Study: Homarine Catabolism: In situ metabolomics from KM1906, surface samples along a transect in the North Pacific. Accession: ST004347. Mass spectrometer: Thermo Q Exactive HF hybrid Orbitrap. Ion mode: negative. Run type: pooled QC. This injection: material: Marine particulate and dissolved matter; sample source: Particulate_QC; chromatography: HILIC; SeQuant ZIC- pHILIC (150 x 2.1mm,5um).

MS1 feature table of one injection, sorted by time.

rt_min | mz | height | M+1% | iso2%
11.51 | 166.956 | 7.2e4 | - | -
11.51 | 395.004 | 6.6e4 | - | -
11.51 | 199.007 | 6.1e4 | - | -
11.52 | 212.132 | 1.2e5 | - | -
11.52 | 134.972 | 1.2e5 | - | -
11.52 | 289.909 | 1.2e5 | - | -
11.52 | 191.019 | 7.0e4 | - | -
11.54 | 155.946 | 2.5e5 | - | -
11.54 | 311.902 | 1.1e5 | - | -
11.54 | 370.869 | 8.2e4 | - | -
11.54 | 473.282 | 7.1e4 | - | -
11.54 | 103.998 | 5.5e4 | - | -
11.55 | 358.880 | 7.5e4 | - | -
11.55 | 198.954 | 6.4e4 | - | -
11.57 | 132.056 | 4.0e5 | - | -
11.57 | 91.029 | 3.1e5 | - | -
11.57 | 141.000 | 2.4e5 | - | -
11.57 | 145.050 | 2.3e5 | - | -
11.57 | 68.013 | 2.1e5 | - | -
11.57 | 92.024 | 2.1e5 | - | -
11.57 | 163.062 | 2.0e5 | - | -
11.57 | 156.943 | 1.9e5 | - | -
11.57 | 105.045 | 1.5e5 | - | -
11.57 | 120.056 | 1.4e5 | - | -
11.57 | 157.051 | 1.3e5 | - | -
11.57 | 121.051 | 1.3e5 | - | -
11.57 | 134.035 | 1.3e5 | - | -
11.57 | 122.035 | 1.2e5 | - | -
11.57 | 388.014 | 1.2e5 | - | -
11.57 | 82.040 | 1.1e5 | - | -
11.57 | 81.045 | 1.1e5 | - | -
11.57 | 124.051 | 8.2e4 | - | -
11.57 | 173.082 | 7.5e4 | - | -
11.58 | 75.008 | 2.0e5 | - | -
11.58 | 365.889 | 7.8e4 | - | -
11.58 | 465.990 | 7.2e4 | - | -
11.58 | 117.055 | 6.0e4 | - | -
11.58 | 99.019 | 5.6e4 | - | -
11.60 | 188.056 | 4.1e5 | - | -
11.60 | 101.060 | 2.9e5 | - | -
11.60 | 234.921 | 1.7e5 | - | -
11.60 | 88.039 | 1.3e5 | - | -
11.60 | 258.921 | 1.1e5 | - | -
11.60 | 411.108 | 1.1e5 | - | -
11.60 | 95.024 | 1.0e5 | - | -
11.60 | 404.104 | 9.5e4 | - | -
11.60 | 134.894 | 9.5e4 | - | -
11.60 | 270.898 | 8.8e4 | - | -
11.62 | 236.030 | 1.9e5 | - | -
11.62 | 212.235 | 7.4e4 | - | -
11.62 | 567.202 | 7.3e4 | - | -
11.63 | 157.122 | 3.6e5 | - | -
11.63 | 63.999 | 1.5e5 | - | -
11.63 | 390.120 | 1.5e5 | - | -
11.63 | 211.912 | 1.3e5 | - | -
11.63 | 212.017 | 1.1e5 | - | -
11.63 | 374.128 | 7.4e4 | - | -
11.63 | 206.163 | 5.5e4 | - | -
11.65 | 196.054 | 8.1e4 | - | -
11.65 | 158.016 | 6.8e4 | - | -
11.66 | 556.165 | 1.5e5 | - | -
11.66 | 82.029 | 1.4e5 | - | -
11.66 | 397.113 | 1.3e5 | - | -
11.66 | 227.201 | 8.7e4 | - | -
11.66 | 212.240 | 7.5e4 | - | -
11.66 | 151.039 | 7.0e4 | - | -
11.68 | 388.123 | 4.0e5 | - | -
11.68 | 416.145 | 2.6e5 | - | -
11.68 | 208.082 | 1.6e5 | - | -
11.68 | 363.091 | 1.5e5 | - | -
11.68 | 355.153 | 1.4e5 | - | -
11.68 | 61.036 | 6.5e4 | - | -
11.68 | 435.073 | 5.8e4 | - | -
11.68 | 135.035 | 5.8e4 | - | -
11.69 | 74.024 | 2.8e5 | - | -
11.69 | 82.040 | 1.3e5 | - | -
11.69 | 114.935 | 8.5e4 | - | -
11.69 | 337.907 | 7.7e4 | - | -
11.69 | 111.019 | 6.0e4 | - | -
11.69 | 162.066 | 5.2e4 | - | -
11.71 | 256.236 | 1.7e5 | - | -
11.71 | 134.035 | 8.9e4 | - | -
11.71 | 136.947 | 6.8e4 | - | -
11.71 | 200.056 | 6.2e4 | - | -
11.72 | 138.019 | 1.2e5 | - | -
11.72 | 173.056 | 8.0e4 | - | -
11.74 | 199.170 | 1.4e5 | - | -
11.74 | 166.028 | 1.1e5 | - | -
11.75 | 164.071 | 1.8e5 | - | -
11.75 | 136.051 | 1.7e5 | - | -
11.75 | 150.066 | 1.2e5 | - | -
11.75 | 171.066 | 1.1e5 | - | -
11.75 | 118.040 | 1.1e5 | - | -
11.77 | 488.162 | 3.3e5 | - | -
11.77 | 499.199 | 1.4e5 | - | -
11.77 | 522.184 | 1.4e5 | - | -
11.77 | 273.992 | 1.2e5 | - | -
11.78 | 208.020 | 2.5e5 | - | -
11.78 | 129.091 | 2.2e5 | - | -
11.78 | 359.045 | 1.8e5 | - | -
11.78 | 199.007 | 6.8e4 | - | -
11.78 | 184.937 | 6.0e4 | - | -
11.80 | 148.049 | 2.5e5 | - | -
11.80 | 341.993 | 9.5e4 | - | -
11.80 | 181.013 | 8.1e4 | - | -
11.81 | 337.063 | 3.8e5 | - | -
11.81 | 148.112 | 9.5e4 | - | -
11.83 | 272.054 | 2.6e5 | - | -
11.83 | 195.905 | 8.5e4 | - | -
11.83 | 96.008 | 8.2e4 | - | -
11.83 | 200.986 | 6.2e4 | - | -
11.84 | 147.042 | 1.5e5 | - | -
11.86 | 398.988 | 1.0e5 | - | -
11.86 | 325.184 | 6.8e4 | - | -
11.88 | 486.090 | 2.6e5 | - | -
11.88 | 204.004 | 1.2e5 | - | -
11.88 | 227.040 | 1.0e5 | - | -
11.88 | 134.894 | 1.0e5 | - | -
11.88 | 228.069 | 9.8e4 | - | -
11.89 | 80.916 | 3.9e5 | - | -
11.89 | 78.918 | 2.4e5 | - | -
11.89 | 254.882 | 1.5e5 | - | -
11.89 | 568.997 | 1.3e5 | - | -
11.89 | 395.032 | 1.1e5 | - | -
11.90 | 191.019 | 1.6e5 | - | -
11.90 | 375.014 | 7.9e4 | - | -
11.90 | 135.970 | 7.0e4 | - | -
11.92 | 217.082 | 3.1e5 | - | -
11.92 | 77.968 | 2.4e5 | - | -
11.92 | 508.072 | 1.8e5 | - | -
11.92 | 487.092 | 8.1e4 | - | -
11.92 | 322.008 | 7.4e4 | - | -
11.94 | 115.075 | 4.1e5 | - | -
11.94 | 499.006 | 1.8e5 | - | -
11.94 | 157.011 | 1.0e5 | - | -
11.94 | 657.099 | 7.2e4 | - | -
11.94 | 99.044 | 5.6e4 | - | -
11.95 | 174.040 | 1.1e5 | - | -
11.95 | 212.928 | 9.3e4 | - | -
11.95 | 143.070 | 7.8e4 | - | -
11.95 | 348.869 | 7.8e4 | - | -
11.97 | 131.034 | 1.6e5 | - | -
11.97 | 361.019 | 1.3e5 | - | -
11.97 | 110.984 | 1.1e5 | - | -
11.98 | 131.082 | 1.5e5 | - | -
11.98 | 244.141 | 9.6e4 | - | -
11.98 | 227.058 | 5.3e4 | - | -
12.00 | 311.169 | 9.9e4 | - | -
12.00 | 204.051 | 7.8e4 | - | -
12.03 | 174.088 | 1.2e5 | - | -
12.04 | 198.954 | 5.9e4 | - | -
12.06 | 160.061 | 3.2e5 | - | -
12.06 | 216.135 | 1.2e5 | - | -
12.06 | 143.034 | 7.7e4 | - | -
12.06 | 247.094 | 6.2e4 | - | -
12.06 | 122.034 | 5.4e4 | - | -
12.07 | 61.001 | 3.3e5 | - | -
12.07 | 210.059 | 3.1e5 | - | -
12.07 | 154.011 | 2.7e5 | - | -
12.07 | 212.131 | 1.5e5 | - | -
12.07 | 182.058 | 1.1e5 | - | -
12.07 | 112.998 | 1.1e5 | - | -
12.07 | 93.018 | 8.4e4 | - | -
12.09 | 214.081 | 4.2e5 | - | -
12.09 | 177.040 | 1.9e5 | - | -
12.09 | 103.002 | 1.6e5 | - | -
12.09 | 114.019 | 1.2e5 | - | -
12.09 | 215.009 | 1.0e5 | - | -
12.09 | 283.637 | 7.9e4 | - | -
12.10 | 145.051 | 2.8e5 | - | -
12.10 | 92.024 | 2.8e5 | - | -
12.10 | 92.049 | 2.5e5 | - | -
12.10 | 68.013 | 2.3e5 | - | -
12.10 | 82.029 | 2.0e5 | - | -
12.10 | 78.958 | 1.9e5 | - | -
12.10 | 157.051 | 1.7e5 | - | -
12.10 | 107.024 | 1.5e5 | - | -
12.10 | 123.055 | 1.4e5 | - | -
12.10 | 150.066 | 1.4e5 | - | -
12.10 | 244.059 | 1.4e5 | - | -
12.10 | 95.024 | 1.3e5 | - | -
12.10 | 147.067 | 1.3e5 | - | -
12.10 | 82.040 | 1.2e5 | - | -
12.10 | 162.066 | 1.2e5 | - | -
12.10 | 189.077 | 1.1e5 | - | -
12.10 | 159.029 | 1.0e5 | - | -
12.10 | 346.871 | 9.1e4 | - | -
12.10 | 121.040 | 9.0e4 | - | -
12.10 | 139.937 | 8.8e4 | - | -
12.10 | 137.035 | 7.4e4 | - | -
12.10 | 200.986 | 7.1e4 | - | -
12.10 | 173.082 | 6.4e4 | - | -
12.10 | 123.936 | 5.4e4 | - | -
12.12 | 305.996 | 2.0e5 | - | -
12.12 | 284.268 | 1.3e5 | - | -
12.12 | 138.066 | 1.0e5 | - | -
12.12 | 300.049 | 1.0e5 | - | -
12.12 | 287.050 | 8.2e4 | - | -
12.12 | 177.077 | 7.8e4 | - | -
12.12 | 125.035 | 7.6e4 | - | -
